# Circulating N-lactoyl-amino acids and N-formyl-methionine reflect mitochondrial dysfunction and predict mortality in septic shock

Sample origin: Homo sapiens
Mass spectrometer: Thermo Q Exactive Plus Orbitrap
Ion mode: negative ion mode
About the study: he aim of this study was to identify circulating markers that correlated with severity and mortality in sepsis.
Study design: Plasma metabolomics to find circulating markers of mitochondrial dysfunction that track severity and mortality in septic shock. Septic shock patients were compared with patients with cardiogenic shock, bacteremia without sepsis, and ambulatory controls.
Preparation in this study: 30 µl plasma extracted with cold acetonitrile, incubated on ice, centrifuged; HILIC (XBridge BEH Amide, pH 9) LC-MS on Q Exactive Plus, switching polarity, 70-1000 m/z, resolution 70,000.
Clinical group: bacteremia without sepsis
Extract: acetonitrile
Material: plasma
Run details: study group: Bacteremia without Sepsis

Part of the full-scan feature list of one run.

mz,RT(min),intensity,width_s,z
118.991,4.47,4.6e4,16,-
152.996,4.49,4.0e5,5,-
218.020,4.49,2.2e5,6,-
300.084,4.49,4.4e4,5,-
116.973,4.51,3.8e5,12,-
211.083,4.51,1.5e5,7,-
260.078,4.51,1.2e5,6,-
381.152,4.51,9.7e4,5,-
250.987,4.51,9.4e4,6,-
358.061,4.51,8.4e4,10,-
304.044,4.51,8.0e4,11,-
255.035,4.51,7.9e4,8,-
309.100,4.51,7.1e4,6,-
245.039,4.51,6.0e4,5,-
156.965,4.51,6.0e4,18,-
248.083,4.51,5.6e4,5,-
261.079,4.51,4.9e4,6,-
194.067,4.51,3.5e4,5,-
283.079,4.53,4.1e5,7,1
282.006,4.53,3.6e5,8,-
249.079,4.53,2.5e5,6,-
311.116,4.53,2.4e5,5,-
137.036,4.53,2.2e5,7,-
293.105,4.53,1.9e5,5,-
118.970,4.53,1.3e5,16,-
102.056,4.53,1.1e5,7,-
252.089,4.53,1.0e5,6,-
220.083,4.53,9.5e4,11,-
339.964,4.53,9.0e4,7,-
223.020,4.53,8.9e4,22,-
93.046,4.53,6.3e4,6,-
262.019,4.53,5.4e4,7,-
126.056,4.53,4.7e4,11,-
264.086,4.53,4.4e4,5,-
297.979,4.53,3.8e4,7,-
141.011,4.53,3.7e4,22,-
193.035,4.53,3.3e4,12,-
380.137,4.53,3.3e4,5,-
397.922,4.53,3.3e4,5,-
279.089,4.55,7.2e5,10,1
